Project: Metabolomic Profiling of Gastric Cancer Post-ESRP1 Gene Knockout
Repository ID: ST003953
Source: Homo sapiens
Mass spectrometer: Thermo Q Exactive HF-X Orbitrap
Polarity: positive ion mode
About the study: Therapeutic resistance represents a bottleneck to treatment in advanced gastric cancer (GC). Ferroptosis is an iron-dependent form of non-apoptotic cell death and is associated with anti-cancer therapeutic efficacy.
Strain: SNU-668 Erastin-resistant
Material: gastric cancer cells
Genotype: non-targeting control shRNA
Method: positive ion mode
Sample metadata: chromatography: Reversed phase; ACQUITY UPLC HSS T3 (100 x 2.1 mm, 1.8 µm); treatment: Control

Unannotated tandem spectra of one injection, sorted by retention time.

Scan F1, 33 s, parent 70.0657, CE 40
68.0500:2 70.0655:100

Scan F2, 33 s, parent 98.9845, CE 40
72.0446:1 80.9741:2 81.0704:1 98.9843:100

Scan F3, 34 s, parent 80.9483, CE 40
53.0390:38 79.0546:100 80.9483:84

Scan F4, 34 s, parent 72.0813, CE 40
53.0391:6 55.0548:100 56.0501:6 56.0582:4 57.0578:33 72.0812:92

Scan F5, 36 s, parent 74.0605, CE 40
56.0500:48 57.0340:26 57.0618:3 71.0296:2 74.0605:100

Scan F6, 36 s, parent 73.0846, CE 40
54.0427:5 55.0548:29 56.0502:30 56.0582:100 57.0341:15 57.0581:4 58.0611:19 61.0111:5 73.0848:71

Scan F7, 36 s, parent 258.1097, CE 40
60.0813:8 86.0967:16 104.1071:100 124.9997:24 184.0727:13 258.1093:39

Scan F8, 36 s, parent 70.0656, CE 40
68.0498:2 70.0655:100

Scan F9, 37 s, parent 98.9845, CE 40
80.9738:2 81.0702:1 98.9843:100

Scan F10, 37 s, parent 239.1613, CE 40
180.9044:36 239.1612:100

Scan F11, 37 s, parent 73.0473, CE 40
55.0547:100 56.0501:39 56.0582:94 57.0341:15 57.0579:9 58.0609:18 61.0109:14 73.0472:65

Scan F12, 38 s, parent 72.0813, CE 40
53.0391:5 55.0547:100 56.0500:5 57.0578:27 72.0812:79

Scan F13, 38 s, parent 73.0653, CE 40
55.0184:4 55.0548:100 56.0500:26 56.0582:58 57.0340:12 57.0578:5 58.0608:9 61.0108:18 62.9901:5 73.0653:45

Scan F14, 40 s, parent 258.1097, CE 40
60.0812:7 86.0969:15 104.1072:100 124.9997:24 184.0727:13 258.1089:40

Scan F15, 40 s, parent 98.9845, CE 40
79.0545:1 80.9740:2 81.0702:2 98.9844:100

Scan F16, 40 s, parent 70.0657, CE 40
53.0026:1 56.0261:1 68.0499:2 70.0655:100

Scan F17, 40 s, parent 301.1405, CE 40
70.0658:17 84.0449:5 138.9646:7 156.9755:13 180.9028:11 182.9902:22 200.9993:7 210.9858:6 228.9955:13 301.1395:100

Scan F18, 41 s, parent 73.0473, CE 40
53.0390:6 55.0547:100 56.0502:15 56.0582:89 57.0340:8 57.0580:8 58.0612:13 61.0108:21 62.9899:6 73.0472:81

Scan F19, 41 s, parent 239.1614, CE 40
80.0783:5 166.1642:5 239.1611:100

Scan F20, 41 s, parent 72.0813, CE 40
53.0391:5 55.0547:100 56.0500:5 57.0578:29 72.0811:82

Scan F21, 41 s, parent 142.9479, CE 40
72.0812:46 84.0813:63 98.0597:74 100.0758:100 124.9362:47

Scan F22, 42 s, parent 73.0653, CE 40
53.0390:5 55.0548:100 56.0500:12 56.0581:83 57.0341:6 57.0581:9 58.0609:15 61.0110:16 62.9900:4 73.0652:36

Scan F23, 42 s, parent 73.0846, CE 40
53.0392:5 55.0184:5 55.0548:100 56.0581:98 57.0342:7 58.0610:18 61.0110:19 73.0848:63

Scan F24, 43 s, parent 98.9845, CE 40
80.9739:2 81.0700:1 98.9843:100

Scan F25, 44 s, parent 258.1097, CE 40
60.0813:8 86.0968:17 104.1070:100 105.1105:5 124.9995:21 137.0459:4 184.0727:11 258.1089:34

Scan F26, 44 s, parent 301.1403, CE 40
70.0657:39 127.0866:8 138.9641:7 156.9738:17 157.0012:5 164.9812:5 180.9035:6 182.9906:30 228.9941:16 301.1389:100

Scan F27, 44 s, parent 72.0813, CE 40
53.0391:4 55.0548:100 56.0501:4 57.0578:25 72.0812:73

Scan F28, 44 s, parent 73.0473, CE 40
53.0391:4 55.0548:100 56.0499:12 56.0580:35 57.0339:5 58.0612:7 61.0109:18 62.9899:5 73.0473:76

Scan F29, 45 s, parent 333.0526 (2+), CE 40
97.0285:23 123.0552:39 124.0392:76 136.0615:100 137.0633:6 232.0836:7 348.0696:6 428.0338:13

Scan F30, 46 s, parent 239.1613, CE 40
81.1068:5 97.0288:11 152.0552:7 239.1611:100

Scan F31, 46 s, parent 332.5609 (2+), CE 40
80.0492:5 97.0286:21 123.0553:62 124.0392:68 136.0615:100 232.0833:7 303.0436:5 348.0685:6 350.0715:6 428.0353:13

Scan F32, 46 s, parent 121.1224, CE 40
58.9952:40 65.0387:57 76.0217:60 91.0542:45 93.0333:31 93.0698:100 95.0495:33 103.0542:75 105.0692:37 107.0732:31

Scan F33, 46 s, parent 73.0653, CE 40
53.0391:5 55.0183:5 55.0548:100 56.0501:14 56.0581:31 57.0342:6 58.0613:5 61.0109:19 62.9905:5 73.0654:42

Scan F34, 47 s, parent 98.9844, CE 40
71.0498:1 79.0546:1 80.9739:1 81.0702:2 98.9844:100

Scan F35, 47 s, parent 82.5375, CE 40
55.0548:100 62.0244:29 71.0296:81 72.0283:10

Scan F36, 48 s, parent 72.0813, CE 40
55.0548:100 57.0579:22 72.0812:65

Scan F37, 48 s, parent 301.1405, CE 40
70.0656:17 180.9021:4 182.9900:7 210.9828:4 215.0632:7 228.9928:6 301.1400:100

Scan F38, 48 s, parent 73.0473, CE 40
55.0548:100 56.0504:13 56.0581:25 57.0343:7 58.0420:5 61.0110:21 62.0243:5 62.9903:7 71.0294:10 73.0473:90

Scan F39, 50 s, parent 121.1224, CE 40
58.9955:36 65.0391:55 76.0221:54 91.0547:70 93.0703:100 95.0494:49 98.0223:32 103.0548:68 105.0699:35

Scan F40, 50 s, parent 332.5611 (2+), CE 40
80.0499:5 97.0287:18 123.0553:93 124.0394:25 124.0585:6 136.0615:100 137.0650:5 232.0823:5 348.0735:7 428.0378:16

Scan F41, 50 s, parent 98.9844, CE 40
79.0541:1 80.9739:2 81.0701:2 98.9843:100

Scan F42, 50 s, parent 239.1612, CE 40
150.1581:7 180.9019:8 193.0059:9 239.1612:100

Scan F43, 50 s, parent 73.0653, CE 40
53.0388:5 55.0548:100 56.0500:17 56.0581:16 57.0340:9 61.0110:20 62.0243:7 62.9900:6 71.0292:9 73.0652:42

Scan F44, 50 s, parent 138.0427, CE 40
94.0406:20 95.0441:49 110.0347:30 111.0387:93 120.0386:100

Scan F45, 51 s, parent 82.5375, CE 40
55.0548:63 62.0243:43 63.0232:4 71.0295:100 72.0284:12 80.0349:5

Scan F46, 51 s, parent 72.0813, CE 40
53.0391:4 55.0548:100 57.0578:21 61.0108:5 72.0812:68

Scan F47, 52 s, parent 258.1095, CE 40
60.0814:9 70.0659:5 86.0965:15 104.1071:100 105.1106:6 123.0553:20 124.9998:25 137.0459:19 184.0728:12 258.1095:39

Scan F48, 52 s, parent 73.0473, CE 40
55.0548:100 56.0503:16 56.0579:11 57.0343:8 58.0421:5 61.0109:18 62.0244:5 62.9902:6 71.0295:14 73.0473:82

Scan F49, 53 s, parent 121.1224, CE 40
65.0387:38 76.0221:36 77.0394:29 91.0543:83 93.0704:70 98.0228:92 103.0545:100 104.0579:28 107.0276:88

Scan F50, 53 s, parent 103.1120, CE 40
58.0658:10 60.0813:100 61.0111:7

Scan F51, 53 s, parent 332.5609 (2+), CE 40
70.0656:22 97.0283:17 123.0552:98 124.0385:22 124.0575:9 136.0615:100 214.9967:8 303.0569:11 348.0658:6 428.0345:17

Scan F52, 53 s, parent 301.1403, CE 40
70.0655:70 127.0863:12 180.9030:7 301.1384:100

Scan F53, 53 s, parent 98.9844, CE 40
79.0551:1 80.9740:2 81.0705:2 82.0143:1 98.9843:100

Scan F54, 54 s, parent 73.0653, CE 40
53.0392:4 55.0548:100 56.0502:17 56.0579:14 57.0340:10 61.0109:16 62.0243:6 62.9902:6 71.0296:15 73.0653:42

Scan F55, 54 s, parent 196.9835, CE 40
70.0662:46 84.0808:67 138.0518:64 153.0636:100 179.9908:73 196.9801:52

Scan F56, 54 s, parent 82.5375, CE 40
55.0548:40 62.0243:40 63.0231:4 71.0295:100 72.0282:13 80.0349:4

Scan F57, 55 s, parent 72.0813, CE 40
53.0391:5 55.0548:100 57.0578:19 61.0109:7 72.0812:63

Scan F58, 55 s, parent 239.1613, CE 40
77.9387:6 129.1001:9 136.0763:8 156.9771:12 170.0296:8 172.0828:8 221.0120:7 229.0400:10 239.1614:100

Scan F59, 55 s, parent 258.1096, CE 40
60.0812:8 70.0657:6 86.0966:16 104.1071:100 124.9997:25 184.0725:12 258.1082:34

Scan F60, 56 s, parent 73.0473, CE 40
53.0390:5 55.0184:5 55.0548:100 56.0502:15 56.0580:14 57.0339:10 61.0110:19 62.9902:6 71.0298:16 73.0472:74

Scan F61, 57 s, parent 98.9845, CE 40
80.9740:2 81.0701:2 82.0140:1 98.9843:100

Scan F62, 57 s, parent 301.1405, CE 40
70.0657:44 75.0460:5 156.9747:13 169.1318:6 180.9018:13 187.1065:6 197.1266:6 259.0238:11 301.1404:100

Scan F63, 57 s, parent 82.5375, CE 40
55.0548:36 62.0243:40 71.0296:100 72.0282:10 80.0351:4

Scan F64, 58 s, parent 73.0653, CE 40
53.0392:4 55.0548:100 56.0500:11 56.0578:13 57.0339:5 61.0111:17 62.0242:8 62.9901:6 71.0295:19 73.0653:38

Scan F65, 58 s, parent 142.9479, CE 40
84.0814:100 98.0595:89

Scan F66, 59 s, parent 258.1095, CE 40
60.0811:7 86.0967:16 104.1071:100 124.9998:24 184.0730:12 258.1093:40

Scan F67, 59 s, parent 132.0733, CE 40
69.0703:7 86.0967:100 87.1003:7

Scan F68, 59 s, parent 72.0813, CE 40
55.0548:100 57.0578:17 61.0107:7 72.0812:64

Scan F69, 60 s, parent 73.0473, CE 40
55.0181:6 55.0547:100 56.0501:16 56.0581:12 57.0337:8 61.0109:18 62.0241:6 62.9900:5 71.0293:19 73.0472:80

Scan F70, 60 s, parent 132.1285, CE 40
69.0703:7 86.0967:100 87.1003:7

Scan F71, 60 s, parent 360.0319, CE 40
70.0654:43 72.0806:25 80.0675:25 84.0819:25 133.0600:26 238.0324:23 360.0283:100

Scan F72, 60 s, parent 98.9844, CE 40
79.0549:1 80.9739:2 81.0702:2 98.9843:100

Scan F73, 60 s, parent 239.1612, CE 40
136.0760:13 156.9749:13 194.0445:12 211.0304:21 229.0421:16 239.1627:100

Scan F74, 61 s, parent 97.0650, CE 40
55.0183:10 55.0548:8 56.9654:22 69.0338:7 69.0701:12 70.0652:8 79.0543:15 97.0651:100

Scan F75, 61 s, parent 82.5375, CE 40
55.0548:39 62.0243:37 63.0233:4 71.0296:100 72.0281:12 80.0346:6

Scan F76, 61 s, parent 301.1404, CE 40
70.0655:41 138.9642:7 156.9746:18 180.9029:17 187.1077:8 301.1391:100

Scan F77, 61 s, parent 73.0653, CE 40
55.0184:4 55.0547:100 56.0499:11 56.0579:9 57.0338:7 61.0108:16 62.0244:10 62.9901:4 71.0296:15 73.0652:46

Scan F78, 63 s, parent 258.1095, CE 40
60.0813:8 86.0968:16 104.1071:100 124.9997:23 184.0733:11 258.1096:39

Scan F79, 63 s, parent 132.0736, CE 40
69.0703:7 86.0967:100 87.1003:7

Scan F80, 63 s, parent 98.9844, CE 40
79.0546:1 80.9739:1 81.0705:2 98.9843:100

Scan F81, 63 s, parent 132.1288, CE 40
69.0704:7 86.0967:100 87.1005:8

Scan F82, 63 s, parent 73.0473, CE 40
55.0183:6 55.0548:100 56.0502:14 56.0580:8 57.0339:7 61.0110:18 62.0244:7 62.9903:5 71.0294:10 73.0472:67

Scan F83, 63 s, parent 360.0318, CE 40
70.0652:49 80.1122:27 85.0064:23 86.0956:39 157.1918:23 315.1259:28 328.2527:24 360.0277:100

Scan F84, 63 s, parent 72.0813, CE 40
53.0393:4 55.0548:100 57.0579:16 61.0109:6 72.0812:52

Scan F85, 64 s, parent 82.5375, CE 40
55.0548:44 62.0243:39 63.0234:5 71.0295:100 72.0280:11 80.0350:4

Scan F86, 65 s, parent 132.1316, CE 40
69.0703:7 86.0967:100 87.1003:7

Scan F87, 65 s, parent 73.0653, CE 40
53.0392:5 55.0185:6 55.0548:100 56.0500:13 56.0583:8 57.0341:7 61.0110:14 62.9903:5 71.0296:10 73.0653:39

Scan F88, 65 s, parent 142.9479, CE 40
80.1535:96 114.9673:100

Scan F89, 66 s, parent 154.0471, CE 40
67.0547:28 70.0656:45 72.9378:39 109.1017:27 111.0372:21 113.9641:32 127.0865:30 131.0207:20 136.9313:42 154.0441:100

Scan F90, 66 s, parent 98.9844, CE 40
79.0546:1 80.9741:1 81.0705:2 98.9843:100

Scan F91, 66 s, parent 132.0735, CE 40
69.0704:5 86.0967:100 87.1003:7

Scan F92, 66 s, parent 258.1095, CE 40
60.0812:7 86.0969:17 104.1071:100 124.9997:23 184.0728:10 258.1095:39

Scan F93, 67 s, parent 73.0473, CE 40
55.0185:5 55.0548:100 56.0501:9 56.0577:10 57.0341:6 61.0110:15 62.0244:6 62.9903:5 71.0296:11 73.0473:78

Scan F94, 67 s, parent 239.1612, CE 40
136.0751:16 156.9767:9 180.9039:10 239.1615:100

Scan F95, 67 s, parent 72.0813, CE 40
53.0391:4 55.0548:100 57.0578:15 61.0109:8 72.0812:54

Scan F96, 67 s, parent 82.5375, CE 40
55.0548:47 62.0243:35 63.0234:5 71.0295:100 72.0285:13 80.0342:6

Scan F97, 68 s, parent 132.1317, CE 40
86.0967:100 87.1004:7

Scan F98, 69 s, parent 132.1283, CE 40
86.0967:100 87.1003:8

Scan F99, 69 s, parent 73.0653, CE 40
53.0391:5 55.0185:5 55.0548:100 56.0499:12 56.0578:9 57.0341:6 61.0109:19 62.9902:5 71.0292:12 73.0651:43

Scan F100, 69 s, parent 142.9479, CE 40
84.0812:97 98.0607:100 98.0964:99

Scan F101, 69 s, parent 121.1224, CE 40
65.0390:50 88.0897:30 91.0544:75 93.0699:100 103.0538:73 104.0569:71 107.0730:36

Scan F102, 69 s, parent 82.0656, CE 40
55.0548:37 56.9655:4 62.0244:35 71.0296:100 80.0348:4

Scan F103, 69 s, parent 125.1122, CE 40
63.9154:3 84.9601:28 97.0957:4 105.0675:3 106.0728:16 107.0787:12 108.0440:7 125.1122:100

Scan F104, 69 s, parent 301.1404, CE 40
56.6782:6 95.4538:7 180.9041:13 301.1393:100

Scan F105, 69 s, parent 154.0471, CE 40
67.0544:48 70.0654:77 72.9375:36 109.1019:27 113.9642:56 118.0654:21 127.0866:31 131.0192:23 136.9308:52 154.0433:100

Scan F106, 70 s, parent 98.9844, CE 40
79.0545:1 80.9743:1 81.0704:2 82.0143:1 98.9844:100

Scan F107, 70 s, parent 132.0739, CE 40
86.0967:100 87.1005:7

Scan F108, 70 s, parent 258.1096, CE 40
60.0814:7 86.0967:18 104.1071:100 124.9993:20 184.0735:14 258.1097:41

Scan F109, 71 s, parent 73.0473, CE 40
55.0184:6 55.0548:100 56.0504:10 56.0579:10 57.0339:5 58.0419:5 61.0108:19 62.9904:5 71.0293:14 73.0472:74

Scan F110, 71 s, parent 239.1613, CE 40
80.0728:8 86.0975:9 136.0761:9 180.9030:12 239.1617:100

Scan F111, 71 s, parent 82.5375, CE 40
55.0548:46 62.0244:35 63.0230:5 71.0295:100 72.0283:12 80.0342:4

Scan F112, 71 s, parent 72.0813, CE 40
53.0393:5 55.0184:5 55.0548:100 57.0578:15 61.0108:8 72.0812:58

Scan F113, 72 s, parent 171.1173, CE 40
87.9939:4 124.1059:18 125.1120:100 126.1148:8 171.1172:6

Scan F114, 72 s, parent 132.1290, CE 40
86.0967:100 87.1004:8

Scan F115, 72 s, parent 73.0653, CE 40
53.0390:5 55.0183:6 55.0548:100 56.0501:9 56.0582:10 57.0340:8 61.0109:20 62.9903:5 71.0295:9 73.0652:50

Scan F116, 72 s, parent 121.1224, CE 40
58.9953:71 65.0393:93 66.0827:43 76.0222:69 93.0701:100 103.0542:50 104.0582:88 107.0730:45

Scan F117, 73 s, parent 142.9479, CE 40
69.0347:77 84.0812:100 98.0959:80

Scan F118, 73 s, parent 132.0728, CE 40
86.0967:100 87.1004:7
